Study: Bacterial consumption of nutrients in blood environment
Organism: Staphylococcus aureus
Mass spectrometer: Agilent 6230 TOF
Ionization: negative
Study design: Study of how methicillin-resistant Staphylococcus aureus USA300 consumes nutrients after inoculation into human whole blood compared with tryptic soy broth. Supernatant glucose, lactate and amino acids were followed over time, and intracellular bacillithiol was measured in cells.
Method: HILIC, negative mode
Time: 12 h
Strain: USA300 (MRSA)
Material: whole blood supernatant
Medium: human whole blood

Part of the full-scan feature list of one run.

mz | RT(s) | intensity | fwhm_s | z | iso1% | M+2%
307.050 | 42 | 7.2e4 | 13 | 1 | 18 | -
271.984 | 42 | 7.1e4 | 4 | - | - | -
887.490 | 42 | 3.9e4 | 14 | 1 | 64 | -
504.172 | 43 | 6.0e5 | 10 | 1 | 27 | 26
203.000 | 43 | 6.0e5 | 8 | 1 | 9 | -
397.002 | 43 | 2.1e5 | 8 | 1 | 18 | 17
362.967 | 43 | 1.6e5 | 11 | 1 | 19 | 21
199.005 | 43 | 1.5e5 | 7 | 1 | 10 | -
204.984 | 43 | 1.3e5 | 7 | 1 | 9 | -
244.906 | 43 | 1.2e5 | 7 | 1 | 10 | 101
647.339 | 43 | 1.0e5 | 14 | 1 | 42 | 17
452.059 | 43 | 9.7e4 | 4 | 1 | 30 | -
220.942 | 43 | 8.6e4 | 6 | - | - | -
520.166 | 43 | 8.5e4 | 7 | 1 | 41 | 34
217.014 | 43 | 7.7e4 | 4 | - | - | -
222.941 | 43 | 5.1e4 | 6 | - | - | -
273.006 | 43 | 5.0e4 | 11 | - | - | -
382.987 | 43 | 3.5e4 | 9 | - | - | -
187.006 | 44 | 1.7e7 | 7 | 1 | 10 | 7
172.990 | 44 | 1.5e6 | 8 | 1 | 8 | 5
1108.008 | 44 | 4.8e5 | 10 | 1 | 28 | 13
212.001 | 44 | 4.2e5 | 6 | - | - | -
375.020 | 44 | 2.5e5 | 6 | 1 | 18 | 13
245.047 | 44 | 2.3e5 | 6 | 1 | 14 | -
392.046 | 44 | 1.8e5 | 6 | 1 | 20 | 13
266.962 | 44 | 6.4e4 | 6 | - | - | -
498.098 | 44 | 6.3e4 | 6 | 1 | 26 | 16
421.999 | 44 | 5.1e4 | 8 | 1 | 32 | -
455.245 | 44 | 4.7e4 | 6 | 1 | 27 | -
107.049 | 44 | 4.4e4 | 7 | - | - | -
412.979 | 44 | 4.2e4 | 8 | - | - | -
427.214 | 44 | 3.7e4 | 6 | 1 | 29 | -
378.031 | 44 | 3.5e4 | 6 | - | - | -
230.011 | 45 | 1.3e5 | 11 | - | - | -
369.171 | 45 | 8.1e4 | 7 | 1 | 24 | -
400.015 | 45 | 7.0e4 | 6 | 1 | 23 | 16
367.157 | 45 | 6.0e4 | 7 | 1 | 27 | -
213.013 | 45 | 5.9e4 | 6 | - | - | -
315.126 | 45 | 4.1e4 | 8 | 1 | 20 | -
1093.993 | 45 | 4.0e4 | 11 | 1 | 32 | 13
490.156 | 46 | 1.4e5 | 10 | 1 | 28 | -
512.267 | 46 | 1.0e5 | 10 | 1 | 31 | 11
243.755 | 46 | 6.7e4 | 18 | - | - | -
510.252 | 46 | 4.6e4 | 11 | 1 | 33 | -
529.167 | 46 | 3.6e4 | 10 | 1 | 33 | -
498.006 | 46 | 3.5e4 | 7 | - | - | -
178.842 | 47 | 1.1e5 | 7 | 1 | 12 | 98
124.923 | 50 | 2.5e5 | 17 | 1 | 3 | 107
398.081 | 50 | 2.2e5 | 8 | 1 | 18 | -
396.083 | 50 | 2.0e5 | 8 | - | - | -
473.281 | 50 | 7.5e4 | 10 | 1 | 31 | 8
285.706 | 50 | 4.1e4 | 12 | - | - | -
288.914 | 50 | 3.9e4 | 9 | - | - | -
153.017 | 51 | 4.2e4 | 12 | - | - | -
290.911 | 51 | 4.0e4 | 9 | - | - | -
78.918 | 52 | 9.7e5 | 17 | - | - | -
485.281 | 52 | 1.2e5 | 6 | 1 | 32 | 7
224.761 | 52 | 4.1e4 | 13 | - | - | -
80.916 | 53 | 9.6e5 | 17 | - | - | -
289.993 | 53 | 2.0e5 | 6 | - | - | -
254.879 | 53 | 1.5e5 | 7 | - | - | -
256.876 | 53 | 1.2e5 | 12 | - | - | -
999.919 | 53 | 1.2e5 | 9 | 1 | 21 | 100
287.995 | 53 | 1.1e5 | 6 | - | - | -
254.980 | 53 | 9.8e4 | 14 | - | - | -
291.991 | 53 | 9.3e4 | 6 | - | - | -
539.252 | 53 | 9.2e4 | 6 | 1 | 37 | 100
222.764 | 53 | 5.8e4 | 14 | - | - | -
239.759 | 53 | 5.2e4 | 18 | - | - | -
465.303 | 53 | 5.2e4 | 6 | 1 | 32 | 13
252.883 | 53 | 4.2e4 | 7 | - | - | -
178.898 | 54 | 2.5e5 | 10 | 1 | 6 | -
176.901 | 54 | 2.4e5 | 10 | - | - | -
241.756 | 54 | 9.4e4 | 19 | - | - | -
495.304 | 54 | 7.0e4 | 6 | 1 | 37 | -
210.956 | 54 | 4.2e4 | 6 | - | - | -
982.989 | 55 | 1.6e5 | 16 | - | - | -
161.984 | 56 | 2.5e5 | 12 | - | - | -
159.970 | 56 | 1.1e5 | 15 | - | - | -
675.412 | 57 | 4.1e5 | 5 | 1 | 40 | 64
673.400 | 57 | 2.7e5 | 5 | 1 | 39 | -
527.266 | 57 | 1.6e5 | 5 | 1 | 37 | -
529.276 | 57 | 1.4e5 | 5 | 1 | 33 | -
655.388 | 57 | 1.2e5 | 6 | 1 | 40 | -
543.271 | 57 | 1.2e5 | 6 | - | - | -
671.386 | 57 | 9.8e4 | 6 | 1 | 38 | -
525.257 | 57 | 9.2e4 | 4 | 1 | 32 | -
571.299 | 57 | 8.5e4 | 6 | - | - | -
647.385 | 57 | 7.7e4 | 4 | 1 | 40 | -
487.328 | 57 | 6.2e4 | 7 | - | - | -
206.787 | 57 | 6.1e4 | 12 | - | - | -
204.790 | 57 | 4.0e4 | 12 | - | - | -
645.374 | 57 | 3.8e4 | 6 | - | - | -
600.331 | 57 | 3.7e4 | 4 | - | - | -
595.491 | 58 | 6.4e5 | 6 | 1 | 39 | 13
593.475 | 58 | 5.4e5 | 6 | 1 | 39 | -
539.429 | 58 | 3.9e5 | 6 | 1 | 36 | -
537.413 | 58 | 3.1e5 | 5 | 1 | 37 | -
619.352 | 58 | 2.6e5 | 6 | 1 | 35 | 69
591.458 | 58 | 2.0e5 | 4 | 1 | 43 | -
545.281 | 58 | 1.8e5 | 5 | 1 | 32 | -
465.354 | 58 | 1.8e5 | 5 | 1 | 30 | -
547.293 | 58 | 1.7e5 | 5 | 1 | 30 | 62
463.341 | 58 | 1.7e5 | 5 | 1 | 31 | -
503.342 | 58 | 1.6e5 | 5 | - | - | -
501.334 | 58 | 1.5e5 | 4 | 1 | 32 | -
447.343 | 58 | 1.5e5 | 4 | - | - | -
617.340 | 58 | 1.5e5 | 6 | 1 | 37 | -
567.458 | 58 | 1.3e5 | 8 | 1 | 40 | -
467.368 | 58 | 1.3e5 | 7 | - | - | -
577.478 | 58 | 1.2e5 | 7 | - | - | -
473.302 | 58 | 1.2e5 | 4 | 1 | 31 | -
445.327 | 58 | 1.2e5 | 3 | - | - | -
499.322 | 58 | 1.2e5 | 5 | 1 | 31 | -
461.334 | 58 | 1.1e5 | 5 | - | - | -
631.451 | 58 | 1.1e5 | 7 | 1 | 39 | -
657.399 | 58 | 1.1e5 | 7 | 1 | 39 | -
509.371 | 58 | 1.1e5 | 4 | - | - | -
573.307 | 58 | 1.1e5 | 5 | 1 | 37 | -
529.355 | 58 | 1.0e5 | 6 | 1 | 37 | -
601.340 | 58 | 9.7e4 | 5 | 1 | 35 | -
505.330 | 58 | 9.6e4 | 4 | - | - | -
535.395 | 58 | 9.4e4 | 4 | - | - | -
591.321 | 58 | 9.0e4 | 4 | - | - | -
575.320 | 58 | 8.6e4 | 4 | - | - | -
565.298 | 58 | 7.8e4 | 6 | 1 | 31 | -
649.393 | 58 | 7.3e4 | 6 | 1 | 40 | -
637.383 | 58 | 7.3e4 | 6 | 1 | 39 | 89
611.448 | 58 | 7.2e4 | 4 | - | - | -
561.282 | 58 | 7.0e4 | 4 | - | - | -
549.444 | 58 | 7.0e4 | 5 | 1 | 38 | -
589.443 | 58 | 6.9e4 | 6 | 1 | 38 | -
603.349 | 58 | 6.9e4 | 6 | 1 | 38 | -
423.326 | 58 | 6.8e4 | 5 | - | - | -
609.445 | 58 | 6.6e4 | 4 | - | - | -
589.310 | 58 | 6.3e4 | 6 | - | - | -
659.410 | 58 | 6.0e4 | 6 | 1 | 44 | 45
459.321 | 58 | 5.8e4 | 5 | - | - | -
477.340 | 58 | 5.6e4 | 4 | - | - | -
471.206 | 58 | 5.6e4 | 4 | - | - | -
547.425 | 58 | 5.4e4 | 6 | - | - | -
541.264 | 58 | 5.3e4 | 6 | - | - | -
555.292 | 58 | 5.1e4 | 5 | - | - | -
633.427 | 58 | 4.9e4 | 5 | - | - | -
563.422 | 58 | 4.8e4 | 5 | - | - | -
545.411 | 58 | 4.8e4 | 6 | - | - | -
615.453 | 58 | 4.8e4 | 4 | - | - | -
551.458 | 58 | 4.7e4 | 5 | - | - | -
234.988 | 58 | 4.7e4 | 12 | - | - | -
512.391 | 58 | 4.6e4 | 4 | - | - | -
587.430 | 58 | 4.6e4 | 6 | - | - | -
603.426 | 58 | 4.3e4 | 5 | - | - | -
651.411 | 58 | 4.3e4 | 5 | - | - | -
585.421 | 58 | 4.2e4 | 7 | - | - | -
587.304 | 58 | 4.2e4 | 4 | - | - | -
617.462 | 58 | 4.0e4 | 5 | - | - | -
238.885 | 58 | 4.0e4 | 12 | - | - | -
561.409 | 58 | 3.9e4 | 6 | - | - | -
192.938 | 58 | 3.7e4 | 5 | - | - | -
571.429 | 58 | 3.5e4 | 4 | - | - | -
355.203 | 59 | 1.2e6 | 4 | - | - | -
129.018 | 59 | 7.0e5 | 8 | 1 | 6 | -
277.143 | 59 | 5.2e5 | 4 | - | - | -
357.203 | 59 | 4.8e5 | 4 | 1 | 21 | -
85.029 | 59 | 3.5e5 | 8 | 1 | 5 | -
401.152 | 59 | 3.3e5 | 4 | - | - | -
302.011 | 59 | 2.8e5 | 6 | 1 | 19 | 7
115.001 | 59 | 2.0e5 | 7 | - | - | -
379.202 | 59 | 1.8e5 | 4 | 1 | 24 | -
307.202 | 59 | 1.6e5 | 5 | - | - | -
381.213 | 59 | 1.6e5 | 4 | 1 | 27 | -
335.232 | 59 | 1.5e5 | 5 | - | - | -
319.226 | 59 | 1.3e5 | 4 | - | - | -
383.231 | 59 | 1.3e5 | 4 | - | - | -
337.234 | 59 | 1.1e5 | 6 | - | - | -
210.930 | 59 | 1.0e5 | 6 | - | - | -
400.156 | 59 | 8.2e4 | 4 | - | - | -
425.161 | 59 | 7.4e4 | 5 | - | - | -
479.334 | 59 | 7.1e4 | 4 | - | - | -
613.439 | 59 | 6.0e4 | 7 | - | - | -
423.161 | 59 | 5.8e4 | 3 | - | - | -
497.324 | 59 | 5.7e4 | 5 | - | - | -
212.926 | 59 | 5.2e4 | 7 | - | - | -
155.009 | 59 | 4.9e4 | 10 | - | - | -
194.934 | 59 | 4.7e4 | 7 | - | - | -
635.381 | 59 | 3.8e4 | 7 | - | - | -
133.951 | 59 | 3.7e4 | 23 | - | - | -
641.393 | 59 | 3.5e4 | 4 | - | - | -
173.007 | 60 | 9.3e6 | 8 | 1 | 7 | 2
375.103 | 60 | 2.5e5 | 3 | - | - | -
373.102 | 60 | 2.4e5 | 4 | - | - | -
269.138 | 60 | 1.2e5 | 5 | - | - | -
111.007 | 60 | 9.7e4 | 7 | - | - | -
160.840 | 60 | 9.3e4 | 9 | - | - | -
162.837 | 60 | 8.3e4 | 9 | - | - | -
246.042 | 60 | 4.0e4 | 15 | - | - | -
329.151 | 61 | 9.1e5 | 5 | 1 | 22 | -
275.035 | 61 | 2.2e5 | 4 | - | - | -
174.838 | 61 | 6.0e4 | 13 | - | - | -
234.991 | 61 | 4.9e4 | 5 | - | - | -
176.826 | 61 | 3.5e4 | 17 | - | - | -
129.050 | 62 | 3.1e5 | 4 | 1 | 7 | -
410.220 | 62 | 9.2e4 | 4 | - | - | -
183.041 | 62 | 9.0e4 | 5 | - | - | -
163.038 | 62 | 8.9e4 | 5 | - | - | -
204.987 | 62 | 7.3e4 | 6 | - | - | -
389.207 | 62 | 6.0e4 | 4 | - | - | -
202.088 | 62 | 6.0e4 | 8 | - | - | -
583.259 | 62 | 4.0e4 | 5 | - | - | -
412.217 | 62 | 3.8e4 | 5 | - | - | -
508.226 | 62 | 3.7e4 | 5 | - | - | -
456.171 | 62 | 3.7e4 | 4 | - | - | -
203.019 | 63 | 4.2e5 | 10 | - | - | -
562.258 | 63 | 2.0e5 | 4 | - | - | -
365.207 | 63 | 9.8e4 | 5 | - | - | -
258.096 | 63 | 9.0e4 | 4 | - | - | -
579.317 | 63 | 7.3e4 | 3 | - | - | -
115.035 | 63 | 6.5e4 | 5 | - | - | -
199.007 | 63 | 5.6e4 | 7 | - | - | -
178.815 | 63 | 5.2e4 | 9 | - | - | -
133.049 | 63 | 4.7e4 | 4 | - | - | -
280.060 | 63 | 4.5e4 | 4 | - | - | -
159.100 | 63 | 3.8e4 | 3 | - | - | -
187.005 | 64 | 5.3e6 | 8 | 1 | 9 | -
165.054 | 64 | 1.1e6 | 4 | 1 | 10 | -
201.031 | 64 | 9.1e5 | 4 | - | - | -
217.025 | 64 | 1.8e5 | 6 | - | - | -
361.024 | 64 | 6.3e4 | 5 | - | - | -
457.233 | 64 | 4.2e4 | 5 | - | - | -
556.299 | 64 | 4.1e4 | 6 | - | - | -
244.907 | 64 | 3.7e4 | 6 | - | - | -
131.070 | 65 | 1.1e6 | 4 | 1 | 7 | -
167.047 | 65 | 1.0e6 | 4 | - | - | -
315.119 | 65 | 7.4e5 | 3 | 1 | 17 | -
503.133 | 65 | 4.1e5 | 4 | - | - | -
169.043 | 65 | 4.0e5 | 4 | 1 | 8 | -
145.013 | 65 | 2.1e5 | 7 | - | - | -
229.052 | 65 | 1.3e5 | 7 | - | - | -
219.020 | 65 | 7.3e4 | 5 | - | - | -
385.219 | 65 | 6.1e4 | 6 | - | - | -
433.233 | 65 | 4.6e4 | 7 | 1 | 28 | -
212.004 | 65 | 4.2e4 | 7 | - | - | -
271.084 | 65 | 3.6e4 | 4 | - | - | -
140.995 | 66 | 7.9e5 | 8 | 1 | 4 | 38
103.003 | 66 | 7.4e5 | 5 | 1 | 4 | -
87.008 | 66 | 5.2e5 | 8 | 1 | 4 | -
117.053 | 66 | 5.1e5 | 4 | 1 | 6 | -
105.018 | 66 | 5.1e5 | 9 | 1 | 4 | -
117.018 | 66 | 3.7e5 | 5 | 1 | 5 | -
153.030 | 66 | 3.4e5 | 4 | - | - | -
181.049 | 66 | 3.0e5 | 6 | - | - | -
59.014 | 66 | 1.6e5 | 5 | - | - | -
216.051 | 66 | 9.7e4 | 4 | - | - | -
1108.008 | 66 | 9.4e4 | 8 | 1 | 27 | 12
379.033 | 67 | 5.7e5 | 4 | - | - | -
205.032 | 67 | 9.7e4 | 7 | - | - | -
320.061 | 67 | 8.3e4 | 4 | 1 | 27 | -
185.001 | 67 | 7.0e4 | 6 | - | - | -
535.160 | 67 | 4.3e4 | 4 | - | - | -
191.018 | 68 | 8.8e6 | 4 | 1 | 7 | 2
161.044 | 68 | 3.0e5 | 7 | 1 | 8 | -
448.305 | 68 | 5.8e4 | 5 | 1 | 31 | -
484.280 | 68 | 3.8e4 | 4 | - | - | -
147.029 | 69 | 1.1e6 | 6 | 1 | 7 | -
241.010 | 69 | 2.8e5 | 6 | - | - | -
416.131 | 69 | 1.6e5 | 8 | 1 | 24 | -
133.010 | 69 | 1.6e5 | 5 | - | - | -
347.144 | 69 | 1.2e5 | 6 | 1 | 21 | -
243.009 | 69 | 1.0e5 | 5 | - | - | -
208.072 | 69 | 5.1e4 | 4 | - | - | -
221.029 | 69 | 5.1e4 | 8 | - | - | -
180.991 | 69 | 4.4e4 | 5 | - | - | -
80.974 | 70 | 9.9e6 | 33 | 1 | 1 | 36
124.999 | 70 | 3.8e6 | 6 | 1 | 3 | 35
89.023 | 70 | 3.4e6 | 6 | 1 | 4 | -
197.806 | 70 | 1.7e6 | 4 | - | - | -
195.809 | 70 | 1.3e6 | 4 | - | - | -
199.803 | 70 | 8.5e5 | 4 | - | - | -
200.096 | 70 | 3.2e5 | 4 | - | - | -
202.093 | 70 | 2.2e5 | 5 | - | - | -
201.800 | 70 | 2.0e5 | 4 | - | - | -
132.867 | 70 | 1.8e5 | 7 | - | - | -
188.048 | 70 | 1.0e5 | 7 | - | - | -
162.837 | 70 | 1.0e5 | 6 | - | - | -
160.840 | 70 | 9.6e4 | 6 | - | - | -
193.814 | 70 | 8.2e4 | 4 | - | - | -
92.927 | 70 | 7.3e4 | 5 | - | - | -
70.945 | 70 | 6.7e4 | 4 | - | - | -
241.756 | 70 | 6.0e4 | 6 | - | - | -
94.924 | 70 | 5.2e4 | 4 | - | - | -
198.806 | 70 | 4.4e4 | 4 | - | - | -
72.943 | 70 | 4.1e4 | 4 | - | - | -
176.831 | 70 | 3.9e4 | 4 | - | - | -
178.821 | 70 | 3.6e4 | 10 | - | - | -
243.753 | 70 | 3.5e4 | 5 | - | - | -
164.834 | 70 | 3.5e4 | 5 | - | - | -
955.972 | 71 | 1.3e6 | 42 | 1 | 22 | 36
175.024 | 71 | 1.2e6 | 9 | 1 | 8 | -
211.000 | 71 | 5.2e5 | 7 | - | - | -
212.999 | 71 | 2.0e5 | 7 | - | - | -
331.041 | 71 | 2.0e5 | 5 | - | - | -
133.048 | 71 | 1.9e5 | 6 | 1 | 7 | -
228.988 | 71 | 1.5e5 | 13 | - | - | -
174.038 | 71 | 1.5e5 | 8 | - | - | -
401.072 | 71 | 8.1e4 | 5 | - | - | -
351.061 | 71 | 6.4e4 | 5 | - | - | -
212.007 | 71 | 5.4e4 | 8 | - | - | -
350.079 | 71 | 3.8e4 | 4 | - | - | -
187.035 | 72 | 5.3e5 | 5 | - | - | -
155.010 | 72 | 2.0e5 | 13 | 1 | 6 | 24
183.041 | 72 | 1.3e5 | 8 | - | - | -
186.043 | 72 | 1.3e5 | 8 | - | - | -
270.948 | 72 | 4.1e4 | 7 | - | - | -
161.986 | 72 | 3.6e4 | 7 | - | - | -
119.034 | 73 | 3.5e5 | 10 | 1 | 5 | -
256.949 | 73 | 2.1e5 | 7 | - | - | -
254.951 | 73 | 2.0e5 | 6 | - | - | -
353.074 | 73 | 4.7e4 | 9 | - | - | -
272.945 | 73 | 4.2e4 | 8 | - | - | -
149.009 | 74 | 3.5e5 | 11 | - | - | -
300.030 | 74 | 3.8e4 | 7 | - | - | -
298.030 | 74 | 3.6e4 | 9 | - | - | -
144.922 | 75 | 1.5e5 | 8 | 1 | 14 | -
218.098 | 75 | 4.2e4 | 11 | - | - | -
234.990 | 75 | 3.6e4 | 24 | - | - | -
177.038 | 76 | 2.2e5 | 17 | - | - | -
254.078 | 76 | 1.7e5 | 13 | 1 | 15 | 34
495.303 | 76 | 5.5e4 | 17 | 1 | 38 | -
223.045 | 76 | 3.7e4 | 14 | - | - | -
311.167 | 78 | 6.9e5 | 10 | 1 | 21 | 7
325.183 | 78 | 6.0e5 | 8 | 1 | 20 | 7
339.199 | 78 | 2.2e5 | 8 | 1 | 24 | 8
593.476 | 78 | 1.0e5 | 7 | 1 | 42 | -
595.491 | 78 | 1.0e5 | 8 | 1 | 39 | 11
539.428 | 78 | 9.0e4 | 6 | 1 | 33 | -
537.412 | 78 | 6.4e4 | 5 | 1 | 37 | -
591.459 | 78 | 4.0e4 | 6 | 1 | 40 | -
465.351 | 78 | 3.6e4 | 4 | - | - | -
501.332 | 78 | 3.6e4 | 6 | 1 | 31 | -
503.346 | 78 | 3.5e4 | 5 | - | - | -
463.340 | 78 | 3.5e4 | 5 | - | - | -
297.151 | 79 | 2.6e5 | 9 | 1 | 20 | 8
134.892 | 80 | 5.0e5 | 10 | 1 | 11 | 37
355.202 | 80 | 1.4e5 | 5 | - | - | -
443.177 | 80 | 5.3e4 | 14 | - | - | -
214.956 | 80 | 3.5e4 | 10 | - | - | -
209.030 | 81 | 1.1e5 | 13 | - | - | -
390.178 | 81 | 8.0e4 | 4 | - | - | -
311.077 | 81 | 7.7e4 | 7 | - | - | -
329.149 | 81 | 6.8e4 | 5 | - | - | -
313.076 | 81 | 4.5e4 | 12 | - | - | -
269.130 | 81 | 3.5e4 | 6 | - | - | -
135.028 | 82 | 9.2e5 | 11 | 1 | 6 | 2
190.016 | 82 | 2.4e5 | 6 | - | - | -
129.032 | 82 | 1.8e5 | 7 | - | - | -
319.059 | 82 | 1.4e5 | 5 | - | - | -
207.960 | 82 | 8.7e4 | 10 | - | - | -
209.958 | 82 | 8.1e4 | 10 | - | - | -
422.113 | 82 | 5.6e4 | 4 | - | - | -
420.118 | 82 | 5.5e4 | 5 | - | - | -
188.003 | 82 | 5.4e4 | 5 | - | - | -
112.039 | 82 | 5.3e4 | 7 | - | - | -
185.994 | 82 | 5.1e4 | 7 | - | - | -
271.066 | 82 | 4.8e4 | 8 | - | - | -
323.037 | 82 | 4.4e4 | 7 | - | - | -
321.050 | 82 | 4.0e4 | 8 | - | - | -
132.029 | 82 | 3.7e4 | 11 | - | - | -
144.030 | 82 | 3.5e4 | 8 | - | - | -
128.034 | 83 | 2.6e6 | 5 | - | - | -
164.010 | 83 | 2.3e6 | 5 | - | - | -
257.077 | 83 | 1.2e6 | 5 | 1 | 12 | 3
173.008 | 83 | 9.8e5 | 9 | - | - | -
166.008 | 83 | 8.0e5 | 6 | - | - | -
197.806 | 83 | 7.7e5 | 7 | 1 | 3 | 50
195.809 | 83 | 6.2e5 | 7 | - | - | -
376.163 | 83 | 3.4e5 | 5 | - | - | -
149.041 | 83 | 2.3e5 | 11 | 1 | 7 | -
370.159 | 83 | 2.0e5 | 5 | 1 | 20 | -
277.093 | 83 | 1.9e5 | 4 | - | - | -
146.044 | 83 | 1.6e5 | 5 | - | - | -
378.160 | 83 | 1.3e5 | 4 | - | - | -
377.160 | 83 | 1.1e5 | 4 | - | - | -
153.867 | 83 | 9.9e4 | 8 | - | - | -
201.800 | 83 | 9.4e4 | 7 | - | - | -
296.064 | 83 | 8.4e4 | 6 | - | - | -
242.028 | 83 | 7.9e4 | 5 | - | - | -
185.023 | 83 | 7.8e4 | 5 | - | - | -
182.023 | 83 | 7.8e4 | 9 | - | - | -
264.076 | 83 | 6.9e4 | 5 | - | - | -
303.058 | 83 | 6.8e4 | 5 | - | - | -
155.864 | 83 | 6.7e4 | 7 | - | - | -
266.739 | 83 | 6.3e4 | 6 | - | - | -
358.046 | 83 | 6.1e4 | 6 | - | - | -
268.737 | 83 | 5.9e4 | 8 | - | - | -
160.059 | 83 | 5.7e4 | 8 | - | - | -
241.117 | 83 | 5.2e4 | 5 | - | - | -
388.120 | 83 | 5.1e4 | 5 | - | - | -
188.985 | 83 | 5.1e4 | 8 | - | - | -
499.204 | 83 | 4.9e4 | 14 | - | - | -
85.029 | 83 | 4.7e4 | 9 | - | - | -
